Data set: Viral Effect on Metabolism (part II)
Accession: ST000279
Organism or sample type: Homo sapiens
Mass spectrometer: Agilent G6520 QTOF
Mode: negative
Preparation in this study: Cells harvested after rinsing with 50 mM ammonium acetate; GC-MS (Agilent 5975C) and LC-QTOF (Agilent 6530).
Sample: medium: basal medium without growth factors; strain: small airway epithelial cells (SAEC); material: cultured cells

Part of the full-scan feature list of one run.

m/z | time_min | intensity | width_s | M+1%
255.023 | 12.62 | 1.0e3 | 17 | -
248.870 | 12.62 | 1.0e3 | 21 | -
502.250 | 12.64 | 1.0e3 | 57 | -
114.926 | 12.66 | 2.0e3 | 76 | -
637.348 | 12.66 | 1.2e3 | 21 | -
501.267 | 12.67 | 1.0e3 | 39 | -
188.903 | 12.69 | 2.5e3 | 53 | -
220.065 | 12.69 | 1.5e3 | 52 | -
461.282 | 12.72 | 2.7e3 | 62 | -
326.850 | 12.72 | 2.5e3 | 29 | -
304.169 | 12.72 | 1.4e3 | 36 | -
529.285 | 12.72 | 1.2e3 | 64 | -
61.989 | 12.72 | 1.2e3 | 45 | -
474.263 | 12.72 | 1.1e3 | 14 | -
82.975 | 12.72 | 1.0e3 | 32 | -
276.854 | 12.74 | 3.0e3 | 29 | -
202.054 | 12.74 | 2.0e3 | 27 | -
342.824 | 12.76 | 2.6e3 | 28 | -
365.234 | 12.76 | 1.4e3 | 17 | -
292.830 | 12.76 | 1.1e3 | 11 | -
608.383 | 12.76 | 1.1e3 | 53 | -
347.211 | 12.77 | 1.4e3 | 35 | -
609.355 | 12.77 | 1.3e3 | 38 | -
271.014 | 12.77 | 1.2e3 | 26 | -
530.302 | 12.77 | 1.1e3 | 21 | -
533.262 | 12.77 | 1.0e3 | 4 | -
390.253 | 12.79 | 3.1e3 | 85 | -
260.879 | 12.79 | 2.9e3 | 30 | -
244.905 | 12.79 | 1.9e3 | 30 | -
358.799 | 12.79 | 1.7e3 | 27 | -
471.260 | 12.79 | 1.3e3 | 39 | -
334.142 | 12.79 | 1.2e3 | 95 | -
464.762 | 12.79 | 9.8e2 | 19 | -
463.279 | 12.81 | 1.9e3 | 36 | -
514.298 | 12.81 | 1.7e3 | 60 | -
984.004 | 12.81 | 1.4e3 | 11 | -
382.817 | 12.81 | 1.2e3 | 87 | -
60.994 | 12.82 | 2.0e3 | 31 | -
599.378 | 12.82 | 1.6e3 | 78 | -
513.291 | 12.82 | 1.5e3 | 27 | -
291.101 | 12.84 | 1.5e3 | 55 | -
206.913 | 12.84 | 1.3e3 | 29 | -
196.993 | 12.84 | 1.2e3 | 25 | -
477.316 | 12.84 | 1.0e3 | 19 | -
140.940 | 12.86 | 1.3e3 | 28 | -
72.970 | 12.86 | 1.2e3 | 29 | -
273.015 | 12.86 | 1.0e3 | 7 | -
174.059 | 12.87 | 2.2e3 | 138 | -
414.252 | 12.87 | 1.6e3 | 127 | -
271.008 | 12.89 | 1.4e3 | 22 | -
278.851 | 12.89 | 1.2e3 | 27 | -
253.066 | 12.89 | 1.1e3 | 7 | -
476.331 | 12.91 | 2.0e3 | 58 | -
263.038 | 12.91 | 1.9e3 | 28 | -
232.919 | 12.91 | 1.0e3 | 9 | -
599.377 | 12.92 | 1.3e3 | 20 | 54
471.267 | 12.92 | 1.1e3 | 23 | -
635.357 | 12.94 | 1.6e3 | 102 | -
417.269 | 12.94 | 1.6e3 | 59 | -
475.300 | 12.94 | 1.6e3 | 31 | -
591.334 | 12.94 | 1.5e3 | 127 | -
462.282 | 12.94 | 1.1e3 | 21 | -
330.981 | 12.94 | 1.1e3 | 18 | -
418.253 | 12.94 | 1.1e3 | 35 | -
460.294 | 12.94 | 1.1e3 | 9 | -
505.270 | 12.94 | 1.1e3 | 21 | -
156.914 | 12.94 | 9.8e2 | 16 | -
253.020 | 12.96 | 2.6e3 | 69 | -
450.308 | 12.96 | 1.1e3 | 44 | -
592.327 | 12.96 | 9.9e2 | 26 | -
472.254 | 12.97 | 1.1e3 | 13 | -
497.281 | 12.97 | 1.0e3 | 18 | -
447.272 | 12.99 | 2.5e3 | 68 | -
463.284 | 12.99 | 1.8e3 | 10 | -
503.278 | 12.99 | 1.7e3 | 62 | -
448.267 | 12.99 | 1.6e3 | 60 | -
201.026 | 12.99 | 1.5e3 | 17 | -
262.076 | 12.99 | 1.2e3 | 9 | -
471.260 | 12.99 | 1.1e3 | 13 | -
339.033 | 13.01 | 1.0e3 | 43 | -
435.286 | 13.02 | 2.3e3 | 35 | -
432.265 | 13.02 | 1.7e3 | 55 | -
248.049 | 13.02 | 1.1e3 | 9 | -
473.281 | 13.04 | 1.9e3 | 68 | -
477.322 | 13.04 | 9.9e2 | 12 | -
459.309 | 13.06 | 3.2e3 | 98 | 37
365.237 | 13.06 | 1.3e3 | 8 | -
446.257 | 13.06 | 9.9e2 | 7 | -
530.309 | 13.06 | 9.9e2 | 4 | -
285.044 | 13.07 | 2.5e3 | 68 | -
291.925 | 13.07 | 1.5e3 | 7 | -
275.949 | 13.07 | 1.4e3 | 6 | -
232.923 | 13.07 | 1.3e3 | 9 | -
249.022 | 13.09 | 3.7e3 | 7 | -
209.979 | 13.09 | 2.1e3 | 8 | -
291.097 | 13.09 | 1.4e3 | 7 | -
225.952 | 13.09 | 1.3e3 | 7 | -
275.105 | 13.09 | 1.2e3 | 27 | -
194.003 | 13.09 | 1.2e3 | 9 | -
583.346 | 13.09 | 1.1e3 | 30 | -
289.965 | 13.14 | 3.6e3 | 18 | -
241.963 | 13.14 | 1.1e3 | 8 | -
305.940 | 13.16 | 3.2e3 | 20 | -
339.025 | 13.16 | 2.8e3 | 6 | -
361.001 | 13.16 | 1.5e3 | 5 | -
430.981 | 13.16 | 1.4e3 | 16 | -
323.046 | 13.16 | 1.4e3 | 7 | -
321.913 | 13.16 | 1.4e3 | 7 | -
250.031 | 13.16 | 1.0e3 | 32 | -
266.004 | 13.17 | 1.8e3 | 15 | -
345.931 | 13.17 | 1.0e3 | 8 | -
406.966 | 13.19 | 3.6e3 | 12 | -
204.003 | 13.19 | 1.0e3 | 14 | -
359.043 | 13.21 | 3.7e3 | 12 | -
576.001 | 13.21 | 2.9e3 | 11 | -
582.008 | 13.21 | 1.4e3 | 13 | -
597.981 | 13.21 | 1.3e3 | 12 | -
204.005 | 13.21 | 1.1e3 | 9 | -
767.015 | 13.21 | 1.0e3 | 11 | -
522.068 | 13.22 | 3.1e3 | 9 | -
544.052 | 13.22 | 3.1e3 | 12 | 24
147.160 | 13.22 | 9.9e2 | 12 | -
1038.126 | 13.24 | 2.2e3 | 9 | 46
554.017 | 13.24 | 1.9e3 | 10 | -
376.022 | 13.24 | 1.5e3 | 12 | -
1076.086 | 13.24 | 1.2e3 | 9 | 46
184.125 | 13.24 | 1.1e3 | 14 | -
745.032 | 13.24 | 1.1e3 | 9 | 46
729.058 | 13.24 | 1.1e3 | 10 | -
853.117 | 13.26 | 3.3e3 | 11 | 35
1054.100 | 13.26 | 1.9e3 | 10 | 58
228.046 | 13.26 | 1.7e3 | 11 | -
809.154 | 13.26 | 1.3e3 | 9 | 28
396.072 | 13.26 | 1.1e3 | 18 | -
784.996 | 13.26 | 1.0e3 | 8 | -
885.064 | 13.27 | 3.1e3 | 11 | 36
185.004 | 13.27 | 2.9e3 | 16 | -
687.104 | 13.27 | 1.8e3 | 9 | 33
769.022 | 13.27 | 1.1e3 | 14 | -
408.007 | 13.27 | 1.1e3 | 9 | -
709.088 | 13.27 | 1.0e3 | 11 | -
747.041 | 13.29 | 1.6e3 | 9 | 29
725.063 | 13.29 | 1.1e3 | 11 | -
763.016 | 13.29 | 1.0e3 | 12 | -
785.003 | 13.34 | 1.3e3 | 5 | 36
273.993 | 13.34 | 1.1e3 | 21 | -
684.081 | 13.36 | 3.5e3 | 15 | -
722.040 | 13.36 | 2.2e3 | 10 | 35
740.047 | 13.36 | 1.0e3 | 12 | -
756.023 | 13.36 | 1.0e3 | 9 | -
448.271 | 13.39 | 1.3e3 | 12 | -
222.890 | 13.39 | 1.1e3 | 18 | -
345.933 | 13.39 | 9.9e2 | 6 | -
198.017 | 13.41 | 1.6e3 | 7 | -
182.042 | 13.41 | 1.5e3 | 8 | -
291.102 | 13.41 | 1.2e3 | 10 | -
347.211 | 13.42 | 1.3e3 | 8 | -
276.852 | 13.42 | 1.2e3 | 22 | -
130.994 | 13.42 | 1.0e3 | 12 | -
435.285 | 13.44 | 2.1e3 | 22 | -
637.345 | 13.44 | 1.1e3 | 8 | -
489.276 | 13.46 | 2.7e3 | 9 | -
462.272 | 13.46 | 1.1e3 | 19 | -
136.936 | 13.47 | 1.9e3 | 10 | -
263.038 | 13.47 | 1.7e3 | 13 | -
291.099 | 13.47 | 1.7e3 | 16 | -
391.248 | 13.47 | 1.5e3 | 14 | -
474.265 | 13.47 | 1.1e3 | 6 | -
502.249 | 13.47 | 9.8e2 | 16 | -
461.283 | 13.49 | 3.0e3 | 63 | -
501.263 | 13.49 | 1.1e3 | 14 | -
450.314 | 13.51 | 1.6e3 | 27 | -
608.382 | 13.51 | 1.2e3 | 26 | -
276.856 | 13.51 | 1.2e3 | 9 | -
326.850 | 13.54 | 1.1e3 | 20 | -
516.293 | 13.54 | 1.1e3 | 13 | -
591.333 | 13.56 | 1.6e3 | 19 | -
624.398 | 13.56 | 1.1e3 | 18 | -
487.282 | 13.57 | 3.3e3 | 76 | -
473.283 | 13.57 | 2.2e3 | 78 | -
347.213 | 13.57 | 1.7e3 | 11 | -
274.053 | 13.57 | 1.6e3 | 17 | -
364.237 | 13.57 | 1.3e3 | 30 | -
531.296 | 13.57 | 1.2e3 | 8 | -
460.300 | 13.57 | 1.2e3 | 12 | -
472.256 | 13.57 | 1.1e3 | 13 | -
154.062 | 13.57 | 1.0e3 | 43 | -
375.176 | 13.57 | 9.9e2 | 8 | -
530.302 | 13.59 | 1.1e3 | 26 | -
116.999 | 13.59 | 1.1e3 | 22 | -
471.266 | 13.59 | 1.0e3 | 17 | -
445.272 | 13.59 | 1.0e3 | 7 | -
497.271 | 13.59 | 9.9e2 | 16 | -
463.276 | 13.61 | 2.1e3 | 21 | -
514.300 | 13.61 | 2.0e3 | 76 | -
271.014 | 13.61 | 1.1e3 | 9 | -
488.281 | 13.62 | 1.9e3 | 42 | -
180.990 | 13.62 | 1.4e3 | 85 | -
152.013 | 13.62 | 1.4e3 | 6 | -
351.093 | 13.62 | 1.2e3 | 53 | -
